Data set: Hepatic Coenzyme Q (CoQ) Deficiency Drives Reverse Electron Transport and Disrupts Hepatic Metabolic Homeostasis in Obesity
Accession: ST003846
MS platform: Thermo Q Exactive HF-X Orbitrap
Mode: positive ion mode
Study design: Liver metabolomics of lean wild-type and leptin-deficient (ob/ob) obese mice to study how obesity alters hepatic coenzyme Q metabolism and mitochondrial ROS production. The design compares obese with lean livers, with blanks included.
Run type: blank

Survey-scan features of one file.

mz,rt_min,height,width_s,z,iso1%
421.974,2.16,1.5e4,33,-,-
414.954,2.16,1.4e4,19,-,-
161.968,2.16,1.3e4,19,-,-
232.965,2.16,1.3e4,31,-,-
263.977,2.18,2.5e4,79,-,-
321.952,2.18,2.2e4,76,-,-
304.970,2.18,1.1e4,21,-,-
196.885,2.18,1.1e4,30,-,-
178.142,2.20,1.3e4,27,-,-
229.034,2.20,1.1e4,23,-,-
139.942,2.20,8.3e3,33,-,-
339.963,2.23,1.6e4,87,-,-
146.165,2.23,1.3e4,44,-,-
140.062,2.23,8.2e3,14,-,-
217.048,2.25,1.5e4,14,-,-
236.910,2.25,1.3e4,27,-,-
155.154,2.27,1.3e4,8,-,-
281.921,2.27,1.1e4,22,-,-
158.097,2.27,9.0e3,11,-,-
207.149,2.27,8.8e3,16,-,-
260.906,2.29,1.4e4,24,-,-
143.036,2.29,1.3e4,24,-,-
516.816,2.29,1.3e4,38,-,-
181.073,2.29,1.2e4,134,-,-
508.886,2.29,1.2e4,26,-,-
166.134,2.29,1.1e4,18,-,-
540.777,2.29,1.1e4,8,-,-
138.092,2.29,1.0e4,26,-,-
236.945,2.29,9.3e3,26,-,-
173.991,2.31,1.3e4,28,-,-
94.066,2.31,1.1e4,43,-,-
269.883,2.31,1.0e4,13,-,-
163.012,2.31,1.0e4,19,-,-
254.946,2.31,9.9e3,33,-,-
273.991,2.31,9.6e3,15,-,-
114.114,2.31,8.4e3,21,-,-
273.921,2.34,1.4e4,30,-,-
316.921,2.34,1.3e4,38,-,-
330.137,2.34,1.2e4,56,-,-
188.176,2.36,1.5e4,74,-,-
80.989,2.36,1.4e4,140,-,-
101.116,2.36,1.3e4,52,-,-
144.033,2.36,1.3e4,18,-,-
314.968,2.36,1.1e4,12,-,-
221.966,2.36,9.3e3,25,-,-
426.883,2.38,2.1e4,48,-,-
184.046,2.38,1.5e4,138,-,-
122.970,2.41,1.2e4,44,-,-
196.918,2.41,1.1e4,7,-,-
114.070,2.41,9.5e3,53,-,-
261.054,2.41,9.1e3,25,-,-
416.869,2.43,1.9e4,63,-,-
138.111,2.43,1.5e4,62,-,-
237.010,2.43,1.2e4,18,-,-
356.978,2.45,1.5e4,38,-,-
418.848,2.45,1.1e4,28,-,-
449.337,2.45,1.1e4,21,-,-
140.991,2.45,1.0e4,27,-,-
219.037,2.45,1.0e4,30,-,-
366.160,2.45,9.2e3,9,-,-
480.822,2.45,9.1e3,8,-,-
394.301,2.47,1.5e4,90,-,-
352.876,2.47,1.4e4,36,-,-
288.290,2.47,1.2e4,66,-,-
206.067,2.47,1.2e4,88,-,-
158.097,2.47,1.2e4,36,-,-
272.185,2.47,1.0e4,11,-,-
182.026,2.49,2.1e4,16,-,-
106.087,2.49,1.3e4,88,-,-
379.994,2.49,1.3e4,12,-,-
229.236,2.49,1.1e4,16,-,-
140.107,2.49,9.5e3,15,-,-
264.978,2.49,8.9e3,12,-,-
166.086,2.49,7.6e3,8,-,-
104.071,2.51,1.1e4,26,-,-
211.181,2.51,1.1e4,11,-,-
140.986,2.51,9.2e3,7,-,-
196.953,2.51,9.1e3,26,-,-
261.905,2.54,2.6e4,107,-,-
434.813,2.54,1.9e4,54,-,-
115.123,2.54,1.3e4,29,-,-
241.156,2.54,1.0e4,24,-,-
182.037,2.54,1.0e4,8,-,-
153.139,2.54,9.8e3,19,-,-
425.287,2.54,9.7e3,14,-,-
234.912,2.54,9.3e3,19,-,-
108.081,2.54,8.7e3,18,-,-
263.903,2.56,1.1e4,28,-,-
92.038,2.58,1.2e4,77,-,-
284.972,2.58,1.1e4,19,-,-
456.861,2.58,1.1e4,15,-,-
432.900,2.61,8.4e3,11,-,-
136.062,2.63,9.8e3,11,-,-
154.159,2.65,1.1e4,7,-,-
327.945,2.65,1.1e4,16,-,-
148.095,2.65,9.5e3,15,-,-
114.067,2.68,3.0e4,7,-,-
278.930,2.68,2.1e4,11,-,-
375.851,2.68,1.4e4,34,-,-
251.047,2.68,9.0e3,18,-,-
323.129,2.68,7.3e3,18,-,-
238.937,2.70,3.3e4,10,-,-
286.860,2.70,2.4e4,10,-,-
156.934,2.70,2.1e4,9,-,-
156.984,2.70,2.0e4,12,-,-
182.026,2.70,1.9e4,14,-,-
82.946,2.70,1.5e4,6,-,-
155.950,2.70,1.4e4,6,-,-
222.885,2.70,1.4e4,7,-,-
329.942,2.70,1.1e4,16,-,-
141.139,2.70,1.0e4,26,-,-
196.927,2.73,3.7e4,9,-,-
220.888,2.73,3.3e4,10,-,-
262.898,2.73,2.7e4,10,-,-
377.849,2.73,2.4e4,26,-,-
226.905,2.73,2.0e4,9,-,-
292.876,2.73,1.8e4,14,-,-
197.961,2.73,1.8e4,10,-,-
302.891,2.73,1.8e4,16,-,-
326.852,2.73,1.6e4,11,-,-
379.847,2.73,1.4e4,34,-,-
166.086,2.73,1.3e4,15,-,-
392.824,2.73,1.3e4,13,-,-
154.977,2.73,9.3e3,17,-,-
182.975,2.73,8.8e3,17,-,-
165.001,2.73,8.2e3,18,-,-
180.895,2.75,1.3e4,6,-,-
111.040,2.75,1.2e4,40,-,-
144.063,2.75,1.0e4,20,-,-
170.097,2.78,1.6e4,47,-,-
350.838,2.78,1.5e4,17,-,-
271.964,2.78,1.4e4,26,-,-
197.130,2.78,1.1e4,66,-,-
223.097,2.78,1.0e4,36,-,-
164.967,2.78,1.0e4,18,-,-
414.954,2.78,1.0e4,22,-,-
200.201,2.78,9.7e3,28,-,-
196.953,2.78,9.4e3,14,-,-
169.127,2.78,8.6e3,20,-,-
142.134,2.80,1.2e4,5,-,-
182.165,2.80,9.6e3,35,-,-
217.048,2.82,1.5e4,25,-,-
262.192,2.82,1.1e4,14,-,-
302.144,2.82,8.8e3,14,-,-
218.896,2.87,1.4e4,42,-,-
104.071,2.87,1.2e4,11,-,-
363.955,2.87,9.0e3,26,-,-
182.037,2.87,8.9e3,15,-,-
166.134,2.87,8.9e3,12,-,-
256.926,2.89,1.3e4,15,-,-
114.114,2.89,9.6e3,32,-,-
204.994,2.91,1.5e4,45,-,-
139.973,2.91,1.3e4,15,-,-
474.805,2.91,1.2e4,8,-,-
189.998,2.93,1.2e4,83,-,-
326.878,2.93,1.1e4,12,-,-
140.991,2.96,1.3e4,14,-,-
136.950,2.98,1.5e4,37,-,-
196.885,3.01,1.1e4,44,-,-
146.165,3.03,1.2e4,18,-,-
486.838,3.03,9.8e3,10,-,-
220.888,3.03,8.3e3,5,-,-
214.895,3.05,2.4e4,97,-,-
234.912,3.05,1.4e4,22,-,-
241.156,3.05,1.3e4,33,-,-
227.176,3.05,1.2e4,33,-,-
281.921,3.05,1.2e4,17,-,-
144.033,3.05,1.1e4,15,-,-
160.017,3.05,1.0e4,44,-,-
263.903,3.05,8.3e3,15,-,-
144.951,3.07,1.8e4,20,-,-
140.033,3.07,1.7e4,8,-,-
229.034,3.07,1.4e4,32,-,-
329.006,3.07,1.3e4,40,-,-
384.872,3.07,9.4e3,16,-,-
450.844,3.09,2.1e4,24,-,-
156.139,3.09,1.2e4,18,-,-
526.935,3.09,1.1e4,37,-,-
187.945,3.09,1.1e4,26,-,-
341.872,3.09,1.1e4,38,-,-
242.881,3.09,9.1e3,12,-,-
322.134,3.12,1.6e4,103,-,-
221.163,3.12,1.6e4,100,-,-
251.186,3.12,1.4e4,46,-,-
163.112,3.12,1.1e4,63,-,-
157.029,3.12,1.0e4,45,-,-
221.966,3.12,9.9e3,18,-,-
264.978,3.12,8.9e3,8,-,-
322.898,3.12,8.6e3,18,-,-
146.019,3.14,1.2e4,20,-,-
115.088,3.14,1.2e4,65,-,-
284.972,3.14,1.1e4,29,-,-
160.009,3.14,1.1e4,43,-,-
295.098,3.14,1.0e4,32,-,-
115.123,3.14,1.0e4,13,-,-
146.948,3.16,1.3e4,86,-,-
116.002,3.16,9.0e3,37,-,-
516.816,3.18,1.4e4,93,-,-
532.847,3.18,1.2e4,16,-,-
233.202,3.18,1.2e4,29,-,-
